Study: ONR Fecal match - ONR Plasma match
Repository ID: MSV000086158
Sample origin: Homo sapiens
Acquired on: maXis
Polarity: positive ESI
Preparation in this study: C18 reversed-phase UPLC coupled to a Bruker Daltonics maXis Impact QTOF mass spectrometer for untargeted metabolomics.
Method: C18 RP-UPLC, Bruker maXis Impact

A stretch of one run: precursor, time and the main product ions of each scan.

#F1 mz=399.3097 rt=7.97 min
107.0842  6
311.2946  15
343.2256  6
357.2817  5
397.2711  11
399.3058  100

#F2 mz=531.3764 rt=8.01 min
99.0425  4
153.1252  4
161.1326  3
197.0777  4
413.2422  5
419.2518  8
431.2401  3
449.2538  4
529.3508  14
531.3831  100

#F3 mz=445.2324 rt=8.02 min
107.0823  4
109.0974  4
119.0864  4
123.1128  4
143.0649  4
147.1190  7
149.1304  4
151.0740  4
163.1059  5
165.0876  15
177.0266  10
179.0659  16
187.1109  4
189.1236  5
195.1343  5
231.0361  6
247.0864  4
259.0341  20
287.0974  4
315.0963  28
316.0974  4
333.1067  12
343.1656  6
357.2773  7
389.1667  28
443.2482  4
443.3344  100
445.2335  75

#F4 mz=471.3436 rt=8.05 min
161.1286  4
321.2771  14
471.3455  100

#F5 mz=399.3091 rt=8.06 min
123.0767  4
135.1167  4
185.0751  4
311.2934  12
312.3014  5
399.3069  100

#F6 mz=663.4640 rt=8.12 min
167.1039  5
193.0823  5
227.1257  5
267.1590  5
317.2092  6
333.1999  6
347.2197  5
477.3361  4
660.4096  8
660.4474  8
661.3806  8
661.4193  14
663.4654  100

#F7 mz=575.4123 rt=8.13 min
279.0875  2
317.2026  6
318.2125  1
339.2475  2
573.3354  2
573.3895  2
575.4133  100

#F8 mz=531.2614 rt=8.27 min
99.0780  1
132.9844  1
233.1123  2
263.0575  1
319.1089  2
321.2383  2
339.2576  1
375.1734  6
376.1754  2
529.3023  3
529.3519  4
531.2604  100

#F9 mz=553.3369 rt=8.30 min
142.1222  7
227.1211  5
298.3520  7
311.2930  7
351.2159  5
353.2253  5
507.3065  14
508.3073  9
509.2791  47
510.2802  23
550.3837  11
550.6306  100
551.2570  10
551.3138  7
551.3591  16
551.6328  54
553.3369  80

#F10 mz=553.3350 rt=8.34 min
133.0986  5
199.1303  6
227.1278  5
493.3224  6
507.3216  6
509.2827  28
510.2870  21
550.2675  4
550.3718  8
550.6301  100
551.2629  10
551.3096  7
551.3498  20
551.3862  16
551.6369  38
553.3381  30

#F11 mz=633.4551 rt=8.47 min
195.0955  4
223.1204  4
325.1651  5
335.2139  4
353.2281  10
373.2758  7
631.4162  21
633.4561  100

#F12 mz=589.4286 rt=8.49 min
121.1007  3
317.1776  3
393.2078  3
399.2766  3
411.3597  7
443.2575  4
519.2663  4
586.4042  3
587.3495  7
587.4120  6
587.5519  38
589.4291  100

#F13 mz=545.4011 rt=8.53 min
193.0792  2
543.3708  3
545.4020  100

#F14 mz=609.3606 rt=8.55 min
113.0565  4
211.0897  8
239.1239  19
283.2597  7
371.2421  4
393.2219  18
394.2297  6
399.2720  9
421.2575  19
422.2561  5
465.2424  16
565.3301  5
577.3322  4
606.4323  7
607.3831  14
609.3604  100

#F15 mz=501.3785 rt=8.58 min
109.0998  8
147.1172  5
177.1566  5
257.2235  5
499.3394  11
501.3758  100

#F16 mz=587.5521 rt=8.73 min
99.0783  4
311.2980  4
584.3938  7
585.4103  9
587.5510  100

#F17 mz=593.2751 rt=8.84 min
140.0647  1
200.9496  1
219.2102  1
460.2219  2
461.2376  2
533.2564  14
534.2560  6
535.2733  2
566.2936  2
590.4272  2
591.3845  7
591.4612  3
593.2756  100

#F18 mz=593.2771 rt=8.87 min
533.2592  18
534.2545  12
555.4352  5
590.4279  8
591.3814  12
593.2762  100

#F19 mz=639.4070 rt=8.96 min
109.0994  4
127.1105  4
140.0707  4
211.0948  10
283.2636  9
301.2131  4
311.2924  8
383.2737  7
393.2291  14
394.2255  4
405.2576  9
406.2605  3
449.2525  12
450.2549  3
451.3042  9
593.3640  100
594.3709  32
595.3710  4
636.4244  10
637.3923  12
639.4073  34

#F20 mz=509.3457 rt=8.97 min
85.1007  4
95.0842  4
103.0745  3
122.0339  4
123.1156  3
193.1190  4
197.0709  4
506.3500  6
506.4000  4
507.2526  4
507.3284  7
507.3585  10
509.3439  100

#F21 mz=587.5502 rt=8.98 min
197.0791  4
227.1277  3
411.3595  3
531.3232  5
532.3408  3
584.3819  10
584.8824  7
585.3843  7
585.4686  2
587.5499  100

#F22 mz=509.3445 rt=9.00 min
175.0307  5
192.0723  5
506.4739  5
507.3386  16
509.3432  100

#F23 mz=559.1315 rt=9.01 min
263.1606  4
301.2127  6
355.0681  4
357.0623  3
358.0637  4
557.2847  4
557.3463  4
557.3821  6
559.1298  100

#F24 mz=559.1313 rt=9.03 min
182.0825  4
197.0769  3
224.0655  5
431.2784  3
557.3411  4
559.1321  100

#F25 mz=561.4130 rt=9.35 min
123.0791  8
133.0249  6
263.1587  52
264.1637  8
267.2676  10
281.2979  10
282.2771  75
283.2806  11
299.3032  14
309.3287  15
310.3097  100
321.2456  11
327.3385  10
387.2511  14
388.2518  9
558.4455  6
559.3801  11
559.4293  16
559.5086  9
561.4047  32

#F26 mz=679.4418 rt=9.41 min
183.0643  6
200.9506  5
211.0958  8
423.1992  9
424.2084  6
491.3342  10
505.3527  12
620.4327  5
676.4635  6
677.4426  20
679.4398  100

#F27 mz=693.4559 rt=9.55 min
97.1005  1
125.0971  1
171.1033  1
184.8873  1
191.1026  1
193.0824  1
209.0785  3
211.0941  4
227.1295  2
249.1057  1
281.2422  2
329.2460  2
347.2199  1
357.2763  2
435.1974  1
437.2140  13
483.3686  4
503.3323  2
505.3497  15
506.3530  3
507.3660  1
637.3677  1
690.4723  2
690.5361  1
691.3580  1
691.4428  15
691.4882  13
693.4554  100

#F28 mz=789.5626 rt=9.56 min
398.2766  2
415.2817  5
416.2782  3
435.2357  2
583.4736  2
737.4117  2
747.5022  5
786.5132  2
787.3839  2
787.5112  6
787.5507  7
789.5645  100

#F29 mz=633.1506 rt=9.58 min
123.0380  3
197.0772  2
207.0954  1
209.0766  3
223.0625  3
225.0532  2
263.1621  2
287.0038  2
301.0551  3
329.2431  3
345.1507  2
355.0712  4
357.0671  6
414.2973  1
631.3095  1
631.4399  5
631.4822  4
633.1500  100

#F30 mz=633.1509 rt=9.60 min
104.9913  2
223.0624  2
224.0632  2
225.0650  2
251.1280  2
283.2632  3
285.0119  2
286.0110  2
300.0600  2
301.0618  2
302.0607  2
311.2859  3
355.0678  3
356.0686  5
357.0656  8
414.2917  2
421.0226  2
431.0911  2
631.4115  2
631.4761  4
633.1516  100

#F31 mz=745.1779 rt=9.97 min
99.0731  4
237.1389  4
242.8490  4
255.1559  4
558.0192  4
664.0628  4
743.4958  4
745.1768  100

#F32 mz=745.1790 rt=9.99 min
80.9441  4
177.0942  4
447.2899  4
525.3524  5
742.4948  8
743.4711  6
743.5436  4
745.1774  100

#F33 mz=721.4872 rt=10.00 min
181.0779  5
197.0765  5
211.0915  5
283.1108  5
293.1300  5
437.2132  9
511.4023  5
533.3837  8
534.3826  8
718.5145  6
719.4338  5
719.4828  12
721.4873  100

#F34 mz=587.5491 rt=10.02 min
80.9473  5
124.0054  4
124.0441  5
184.8888  12
223.0943  5
263.1602  5
284.8113  4
334.2442  5
515.4473  4
585.4501  7
587.5491  100

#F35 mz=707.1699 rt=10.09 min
113.0577  1
123.0387  1
184.0728  15
217.1531  1
223.0613  3
225.0637  2
242.8460  1
281.0515  1
286.0076  1
287.0128  1
295.1492  1
299.0569  2
301.0533  1
341.0155  1
355.0717  5
356.0734  2
357.0665  4
359.0238  1
361.0249  2
365.1891  1
372.1014  1
373.0948  1
414.2941  2
445.1161  1
705.4871  2
707.1697  100

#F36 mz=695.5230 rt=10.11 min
184.8852  1
190.9028  2
211.0960  1
225.0791  1
311.2933  1
321.2387  2
323.2585  1
395.2482  1
692.4657  2
693.4490  3
693.4891  5
693.5664  1
693.7796  1
695.5237  100

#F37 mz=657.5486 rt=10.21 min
95.0846  6
139.1089  4
147.1152  4
149.1273  4
163.1484  9
177.1635  3
195.1370  4
201.1641  4
215.1772  8
247.2437  4
248.2432  4
253.1080  4
261.1812  11
265.2511  6
283.2646  4
295.1501  4
327.1342  4
339.2719  6
342.7668  5
357.2776  100
358.2795  23
655.5279  3

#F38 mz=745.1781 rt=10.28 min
255.1222  2
438.2870  2
467.3083  2
664.0372  4
743.5256  4
743.5738  2
745.1766  100

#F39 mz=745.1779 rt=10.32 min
80.9454  3
81.0320  2
123.0412  3
233.1726  3
255.1204  3
341.1557  2
438.2890  4
496.3371  2
743.4929  3
745.1755  100

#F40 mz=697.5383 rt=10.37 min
149.1300  2
150.0654  1
158.0775  2
177.1238  2
190.8994  5
215.1863  1
251.1282  1
253.0992  1
323.2559  6
324.2574  2
339.2630  2
340.2649  1
397.2718  2
414.3010  6
415.3058  3
443.3122  2
694.4954  2
695.3851  1
695.4713  1
695.5215  2
695.7193  2
697.5394  100

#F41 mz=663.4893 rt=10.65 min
128.0296  5
253.1016  5
271.1166  5
284.8121  9
311.2903  4
334.2309  5
367.1815  4
421.2718  8
439.1986  4
495.2708  11
496.2728  6
551.3244  7
552.3291  14
576.4650  9
645.4731  5
661.4393  5
661.4875  7
663.4929  100

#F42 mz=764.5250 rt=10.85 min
142.9359  3
283.1207  3
295.1554  3
764.5267  100

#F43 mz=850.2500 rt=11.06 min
123.0388  6
149.0457  6
167.0610  6
223.0638  18
225.0398  5
266.9987  5
281.0493  16
285.0111  12
297.0850  7
299.0612  27
300.0600  9
301.0584  7
341.0187  11
343.0133  6
355.0695  100
356.0708  26
357.0663  23
359.0263  36
371.0994  39
372.0979  11
373.0918  12
374.0970  6
429.0926  31
430.0888  13
431.0875  9
445.1216  8
447.1142  5
503.1080  5

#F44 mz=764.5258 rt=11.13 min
123.0392  4
323.1476  1
380.2469  3
385.1856  1
447.2942  2
496.3271  1
505.3352  1
563.3818  1
761.5244  3
761.5977  2
764.5250  100

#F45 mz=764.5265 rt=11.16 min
137.0560  2
190.9014  1
197.0773  2
467.3145  1
485.3653  2
496.3244  3
721.1702  1
761.1675  2
761.5025  2
764.5232  100

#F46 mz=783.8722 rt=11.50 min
125.0219  5
196.8642  4
197.0776  5
223.0959  7
281.8443  4
764.1885  6
780.0142  5
780.5126  7
780.7764  7
781.0224  4
783.8735  100

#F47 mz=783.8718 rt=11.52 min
107.9677  4
181.0822  3
195.0991  3
251.1225  3
341.1609  4
342.7711  3
367.1705  3
467.8118  3
764.1895  3
764.8708  7
780.2737  4
780.5180  5
781.1851  7
782.1854  4
783.8715  100

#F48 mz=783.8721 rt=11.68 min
123.0375  1
181.0842  1
216.9214  1
409.2680  2
525.3518  1
780.5235  2
782.1882  2
783.8726  100

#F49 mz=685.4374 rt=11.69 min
129.9866  6
137.0555  6
179.0686  7
181.0842  13
221.0757  5
295.1471  6
300.2824  6
343.1598  5
425.1980  7
683.4396  9
685.4388  100

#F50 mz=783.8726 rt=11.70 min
90.9747  1
123.0425  2
132.9865  1
193.0819  1
221.1101  1
329.1599  2
496.3296  1
525.3560  2
769.2578  2
775.0723  1
781.0245  1
781.1907  3
781.5105  1
783.8725  100

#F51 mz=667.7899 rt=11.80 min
80.9473  4
123.0430  5
158.9663  4
173.0800  4
181.0814  4
206.8918  4
209.0764  4
211.0908  4
221.1179  3
226.9521  8
237.1074  4
265.0993  4
267.1189  4
311.2918  7
496.2687  4
581.1839  3
667.7874  100
